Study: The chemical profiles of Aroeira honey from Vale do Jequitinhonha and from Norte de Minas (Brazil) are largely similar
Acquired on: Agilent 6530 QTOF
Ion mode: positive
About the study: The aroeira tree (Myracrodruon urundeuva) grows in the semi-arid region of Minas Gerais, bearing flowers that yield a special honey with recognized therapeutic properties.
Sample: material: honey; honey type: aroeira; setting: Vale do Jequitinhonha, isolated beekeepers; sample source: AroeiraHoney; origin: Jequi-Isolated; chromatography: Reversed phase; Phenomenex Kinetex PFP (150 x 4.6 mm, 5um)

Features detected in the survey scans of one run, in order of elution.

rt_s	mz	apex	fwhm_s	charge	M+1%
144	207.030	1.1e3	6	-	-
144	122.013	9.9e2	4	-	-
145	289.059	3.8e3	3	-	-
145	261.029	3.2e3	7	-	-
145	268.102	3.0e3	4	-	-
145	290.124	2.9e3	5	-	-
145	395.116	2.4e3	2	-	-
145	245.053	2.3e3	2	-	-
145	280.056	1.9e3	4	-	-
145	199.018	1.7e3	4	-	-
145	433.021	1.6e3	3	-	-
145	243.016	1.3e3	9	-	-
145	289.004	1.3e3	4	-	-
145	426.162	1.1e3	7	-	-
145	399.085	1.1e3	4	-	-
145	272.122	1.0e3	4	-	-
145	479.045	9.8e2	8	-	-
145	729.157	3.7e3	2	-	-
145	695.211	3.1e3	2	2	66
145	337.021	3.1e3	2	-	-
145	739.157	2.9e3	2	-	-
145	857.258	2.7e3	3	2	65
145	542.154	2.6e3	2	-	-
145	567.104	2.1e3	3	-	-
145	268.105	1.9e3	4	-	-
145	606.190	1.8e3	2	-	-
145	549.092	1.6e3	3	-	-
145	1028.313	1.6e3	2	-	-
145	784.224	1.4e3	4	-	-
145	711.142	1.2e3	3	-	-
145	871.249	1.2e3	2	-	-
145	451.617	1.0e3	5	-	-
146	381.144	3.7e3	9	-	-
146	270.065	2.5e3	3	-	-
146	295.116	1.6e3	5	-	-
146	137.018	1.1e3	4	-	-
146	364.603	9.7e2	3	-	-
146	201.051	3.1e3	4	-	-
146	132.066	2.8e3	4	-	-
146	221.035	2.4e3	4	-	-
146	152.025	1.9e3	6	-	-
146	1019.310	1.2e3	4	-	-
146	160.022	1.1e3	5	-	-
147	173.029	1.9e3	5	-	-
147	183.050	1.7e3	6	-	-
147	938.289	1.4e3	4	-	-
147	768.240	1.2e3	4	-	-
147	159.042	9.6e2	3	-	-
147	129.053	3.7e3	7	-	-
147	192.048	3.6e3	3	-	-
147	146.023	2.6e3	7	-	-
147	834.252	2.3e3	3	-	-
147	237.006	1.3e3	3	-	-
147	384.081	1.2e3	10	-	-
147	694.190	1.0e3	3	-	-
148	152.986	1.7e3	5	-	-
148	577.108	1.3e3	3	-	-
148	345.059	1.2e3	5	-	-
148	331.114	1.1e3	4	-	-
148	100.048	1.0e3	4	-	-
148	255.095	3.6e3	6	-	-
148	238.072	3.2e3	7	-	-
148	515.145	3.0e3	4	-	-
148	344.088	2.0e3	6	-	-
148	245.114	1.8e3	6	-	-
148	226.082	1.8e3	3	-	-
148	414.160	1.7e3	4	-	-
148	345.101	1.7e3	4	-	-
148	228.089	1.6e3	9	-	-
148	425.113	1.4e3	6	-	-
148	168.066	1.4e3	5	-	-
148	677.195	1.3e3	3	-	-
148	507.112	9.9e2	5	-	-
149	361.083	2.6e3	4	-	-
149	183.065	2.5e3	4	-	-
149	182.997	2.4e3	8	-	-
149	307.012	2.3e3	4	-	-
149	114.056	2.1e3	7	-	-
149	487.171	2.0e3	8	-	-
149	264.077	2.0e3	6	-	-
149	213.082	1.7e3	7	-	-
149	133.060	1.7e3	5	-	-
149	797.232	1.7e3	7	-	-
149	101.007	1.7e3	8	-	-
149	126.056	1.6e3	13	-	-
149	167.070	1.5e3	4	-	-
149	151.076	1.4e3	4	-	-
149	157.051	1.3e3	6	-	-
149	379.032	1.2e3	4	-	-
149	179.036	1.1e3	4	-	-
149	246.098	4.0e3	5	-	-
149	125.024	4.0e3	6	-	-
149	153.055	3.8e3	5	-	-
149	119.050	3.6e3	5	-	-
149	195.066	3.5e3	6	-	-
149	137.022	3.3e3	5	-	-
149	311.074	3.2e3	5	-	-
149	121.029	3.1e3	5	-	-
149	101.023	2.7e3	5	-	-
149	179.070	2.4e3	7	-	-
149	113.072	2.2e3	5	-	-
149	121.064	2.1e3	6	-	-
149	613.196	2.0e3	5	-	-
149	125.060	1.9e3	6	-	-
149	630.226	1.8e3	6	-	-
149	405.139	1.7e3	3	-	-
149	249.117	1.5e3	8	-	-
149	159.077	1.5e3	9	-	-
149	103.040	1.4e3	11	-	-
149	175.040	1.4e3	8	-	-
149	617.171	1.3e3	5	-	-
149	685.193	1.3e3	4	-	-
149	450.158	1.2e3	3	-	-
149	196.063	1.2e3	5	-	-
149	811.273	1.1e3	7	-	-
149	973.322	9.8e2	5	-	-
149	142.051	9.6e2	9	-	-
150	161.061	3.9e3	4	-	-
150	403.125	3.5e3	5	-	-
150	541.153	3.1e3	4	-	-
150	559.166	3.0e3	4	-	-
150	117.055	2.4e3	8	-	-
150	113.023	2.4e3	7	-	-
150	141.055	2.2e3	5	-	-
150	351.107	2.2e3	4	-	-
150	649.222	2.1e3	7	-	-
150	565.177	1.9e3	4	-	-
150	1063.334	1.7e3	4	1	48
150	469.164	1.7e3	5	-	-
150	167.031	1.7e3	5	-	-
150	217.050	1.6e3	4	-	-
150	891.299	1.3e3	3	-	-
150	919.291	1.3e3	4	-	-
150	455.118	1.3e3	5	-	-
150	103.053	1.0e3	3	-	-
150	171.066	9.5e2	4	-	-
150	254.073	3.9e3	4	-	-
150	729.245	3.5e3	3	-	-
150	901.284	2.7e3	4	1	63
150	369.119	2.3e3	4	-	-
150	186.077	1.8e3	10	-	-
150	187.062	1.7e3	5	-	-
150	105.070	1.4e3	5	-	-
150	721.221	1.3e3	5	-	-
150	261.100	1.2e3	4	-	-
150	821.162	1.1e3	3	-	-
150	370.122	9.8e2	2	-	-
151	243.087	2.7e3	6	-	-
151	421.135	2.1e3	5	-	-
151	296.135	2.0e3	4	-	-
151	453.168	1.8e3	6	-	-
151	143.033	1.4e3	9	-	-
151	631.211	9.9e2	3	-	-
151	374.166	3.1e3	8	-	-
151	242.076	2.4e3	6	-	-
151	110.067	1.7e3	3	-	-
151	277.106	1.3e3	4	-	-
152	144.066	3.5e3	13	-	-
152	653.190	1.8e3	9	-	-
152	264.145	1.5e3	5	-	-
152	666.246	3.7e3	8	1	35
152	1157.361	3.4e3	5	1	62
152	162.113	3.0e3	3	-	-
152	1319.411	2.0e3	5	1	70
152	1481.468	1.2e3	7	-	-
152	828.298	1.0e3	7	-	-
152	1487.451	1.0e3	3	-	-
153	204.087	3.8e3	13	-	-
153	100.076	2.3e3	3	-	-
153	1253.375	1.4e3	4	-	-
153	1082.335	1.1e3	6	-	-
153	203.150	1.5e3	4	-	-
153	677.199	1.3e3	3	-	-
153	428.177	1.2e3	8	-	-
153	1334.407	1.2e3	4	-	-
153	1163.852	1.1e3	5	-	-
153	1325.404	1.0e3	3	-	-
153	1177.354	1.0e3	5	-	-
154	1015.305	1.9e3	9	-	-
154	1172.358	1.7e3	5	2	82
154	920.283	1.5e3	8	2	61
154	839.252	1.5e3	3	-	-
154	280.053	1.4e3	3	-	-
154	1173.351	1.4e3	4	-	-
154	694.190	1.3e3	11	2	74
154	349.131	1.3e3	5	-	-
154	758.225	1.2e3	4	-	-
154	1001.302	1.2e3	7	-	-
154	937.770	1.1e3	5	-	-
154	678.209	9.4e2	6	-	-
154	686.203	3.9e3	7	2	66
154	381.140	3.9e3	5	-	-
154	486.182	3.8e3	20	-	-
154	522.203	3.4e3	4	-	-
154	397.044	3.2e3	5	-	-
154	1019.814	3.1e3	5	-	-
154	622.169	2.9e3	4	2	41
154	929.282	2.3e3	5	2	86
154	281.571	2.0e3	3	-	-
154	1010.309	2.0e3	5	2	75
154	203.096	1.8e3	5	-	-
154	867.242	1.8e3	8	-	-
154	210.076	1.7e3	4	-	-
154	596.174	1.6e3	4	-	-
154	856.243	1.6e3	6	2	60
154	1262.390	1.3e3	7	2	99
154	229.030	1.2e3	3	-	-
154	425.112	1.2e3	3	-	-
154	271.041	1.2e3	4	-	-
154	840.268	9.8e2	4	-	-
155	848.254	3.0e3	5	2	70
155	1100.339	2.7e3	7	2	93
155	435.637	2.7e3	6	2	62
155	121.052	2.6e3	3	-	-
155	1014.320	2.5e3	9	-	-
155	182.034	2.4e3	4	-	-
155	606.186	2.3e3	4	2	52
155	338.156	2.2e3	5	-	-
155	946.274	2.1e3	9	2	76
155	1091.336	1.9e3	4	2	67
155	306.119	1.9e3	7	-	-
155	577.109	1.7e3	3	-	-
155	187.018	1.6e3	3	-	-
155	1027.299	1.5e3	6	2	99
155	316.114	1.4e3	2	-	-
155	106.066	1.4e3	4	-	-
155	166.054	1.4e3	5	-	-
155	775.218	1.4e3	6	2	66
155	307.062	1.3e3	4	-	-
155	548.146	1.2e3	4	-	-
155	302.139	1.2e3	4	-	-
155	1433.945	1.2e3	4	-	-
155	1092.339	1.1e3	7	2	102
155	321.051	9.7e2	3	-	-
155	277.001	3.9e3	4	-	-
155	416.167	3.8e3	3	-	-
155	335.095	3.6e3	3	-	-
155	767.231	2.7e3	7	2	82
155	532.638	2.6e3	9	-	-
155	157.008	2.5e3	5	-	-
155	1181.363	2.5e3	6	1	62
155	331.061	1.8e3	5	-	-
155	460.157	1.8e3	2	-	-
155	687.720	1.7e3	4	2	62
155	114.093	1.6e3	3	-	-
155	1181.867	1.6e3	6	2	93
155	145.009	1.6e3	3	-	-
155	487.179	1.6e3	8	-	-
155	184.073	1.6e3	3	-	-
155	1271.397	1.5e3	8	2	122
155	1352.424	1.3e3	6	-	-
155	319.133	1.1e3	4	-	-
155	1189.853	1.1e3	3	-	-
155	169.009	1.1e3	5	-	-
155	1108.327	1.1e3	7	2	92
155	241.947	1.0e3	5	-	-
155	414.153	9.5e2	3	-	-
156	1019.313	3.3e3	7	-	-
156	420.165	2.4e3	5	-	-
156	1035.306	1.5e3	5	-	-
156	937.269	1.1e3	7	-	-
156	241.943	1.3e3	8	-	-
156	168.077	1.1e3	5	-	-
157	458.186	3.4e3	4	-	-
157	1288.892	2.5e3	5	1	54
157	576.251	2.2e3	3	-	-
157	1352.925	1.1e3	6	-	-
157	649.215	1.6e3	3	-	-
157	1355.432	1.3e3	5	1	56
157	1337.421	1.2e3	8	-	-
158	1175.370	2.3e3	8	1	48
158	783.723	1.1e3	6	-	-
158	1288.390	2.7e3	5	1	99
158	1272.406	2.3e3	7	2	98
158	729.156	2.0e3	7	-	-
158	711.145	1.4e3	7	-	-
158	729.201	1.4e3	4	-	-
159	649.179	1.4e3	5	-	-
159	1353.430	1.1e3	3	2	119
159	773.107	1.0e3	5	-	-
159	1532.481	9.8e2	3	2	133
159	1101.354	3.2e3	4	2	78
159	1361.424	2.8e3	4	2	117
159	156.077	2.1e3	6	-	-
159	525.654	1.9e3	10	-	-
159	282.107	1.8e3	6	-	-
159	783.221	1.0e3	5	-	-
159	531.145	1.0e3	5	-	-
160	849.272	3.9e3	4	2	66
160	871.249	2.9e3	4	1	31
160	1063.265	2.8e3	5	1	44
160	549.145	2.1e3	4	-	-
160	1198.356	1.9e3	4	2	84
160	1442.455	1.8e3	3	2	100
160	1182.878	1.3e3	9	2	103
160	1369.411	1.3e3	3	2	106
160	901.213	1.3e3	11	-	-
160	613.164	3.7e3	4	-	-
160	337.023	2.9e3	14	-	-
160	439.054	2.6e3	8	-	-
160	124.076	2.6e3	5	-	-
160	696.211	2.2e3	5	-	-
160	549.094	2.1e3	7	-	-
160	511.127	2.0e3	8	-	-
160	218.105	1.7e3	3	-	-
160	707.205	1.6e3	3	-	-
160	423.081	1.5e3	9	-	-
160	407.106	1.3e3	9	-	-
160	272.115	1.2e3	4	-	-
160	469.115	1.2e3	5	-	-
160	287.125	1.0e3	3	-	-
160	533.637	1.0e3	4	-	-
161	316.116	3.6e3	3	-	-
161	416.167	3.2e3	4	-	-
161	508.164	3.2e3	18	-	-
161	597.188	3.1e3	4	2	40
161	174.112	3.1e3	2	-	-
161	356.146	2.6e3	8	-	-
161	204.087	2.5e3	17	-	-
161	687.214	2.4e3	4	-	-
161	115.086	2.3e3	3	-	-
161	280.093	2.3e3	17	-	-
161	305.083	2.2e3	3	-	-
161	513.123	2.2e3	3	-	-
161	254.115	1.9e3	3	-	-
161	526.151	1.8e3	8	-	-
161	548.147	1.7e3	10	-	-
161	369.081	1.5e3	4	-	-
161	117.054	1.3e3	7	-	-
161	286.129	2.9e3	3	-	-
161	288.111	2.6e3	4	-	-
161	188.092	2.3e3	5	-	-
161	142.087	2.2e3	4	-	-
161	346.113	2.2e3	3	-	-
161	345.102	2.2e3	3	-	-
161	298.104	2.1e3	7	-	-
161	245.054	2.1e3	5	-	-
161	396.187	2.0e3	4	-	-
161	111.050	2.0e3	5	-	-
161	761.231	1.9e3	3	2	65
161	686.701	1.5e3	3	-	-
161	428.123	1.3e3	2	-	-
161	255.073	1.2e3	9	-	-
161	704.197	1.2e3	4	-	-
161	170.082	1.1e3	3	-	-
161	442.112	1.1e3	5	-	-
162	397.043	2.9e3	8	-	-
162	721.147	2.7e3	3	-	-
162	435.134	2.7e3	10	-	-
162	394.170	2.1e3	3	-	-
162	264.143	2.0e3	5	-	-
162	434.119	2.0e3	9	-	-
162	1047.292	1.9e3	5	-	-
162	657.073	1.9e3	2	-	-
162	243.016	1.7e3	11	-	-
162	156.102	1.7e3	3	-	-
162	361.080	1.4e3	14	-	-
162	533.145	1.4e3	2	-	-
162	146.116	1.4e3	7	-	-
162	126.092	1.3e3	7	-	-
162	408.112	1.2e3	5	-	-
162	152.070	1.1e3	11	-	-
162	396.144	9.9e2	7	-	-
162	579.101	3.6e3	10	-	-
162	264.077	3.3e3	10	-	-
162	277.051	3.1e3	17	-	-
162	641.100	3.0e3	11	-	-
162	289.051	2.3e3	11	-	-
162	581.096	1.6e3	10	-	-
162	739.162	1.5e3	8	-	-
162	279.002	1.4e3	3	-	-
162	387.091	1.2e3	8	-	-
162	198.080	1.2e3	5	-	-
162	441.094	9.8e2	7	-	-
163	116.047	3.4e3	3	-	-
163	614.177	3.0e3	5	2	50
163	331.062	2.9e3	14	-	-
163	229.029	2.6e3	20	-	-
163	273.073	2.5e3	6	-	-
163	241.030	2.0e3	20	-	-
163	205.033	1.9e3	4	-	-
163	370.083	1.8e3	4	-	-
163	114.997	1.7e3	25	-	-
163	211.019	1.7e3	14	-	-
163	379.034	1.7e3	9	-	-
163	200.092	1.5e3	5	-	-
163	293.171	1.1e3	8	-	-
163	266.995	1.1e3	9	-	-
163	339.021	9.6e2	8	-	-
163	198.969	4.0e3	19	-	-
163	261.030	3.4e3	11	-	-
163	291.039	2.8e3	8	-	-
163	295.012	2.8e3	14	-	-
163	289.002	2.4e3	13	-	-
163	245.051	2.3e3	7	-	-
163	158.082	2.2e3	14	-	-
163	152.024	1.7e3	14	-	-
163	459.123	1.6e3	3	-	-
163	367.162	1.6e3	6	-	-
163	252.958	1.4e3	7	-	-
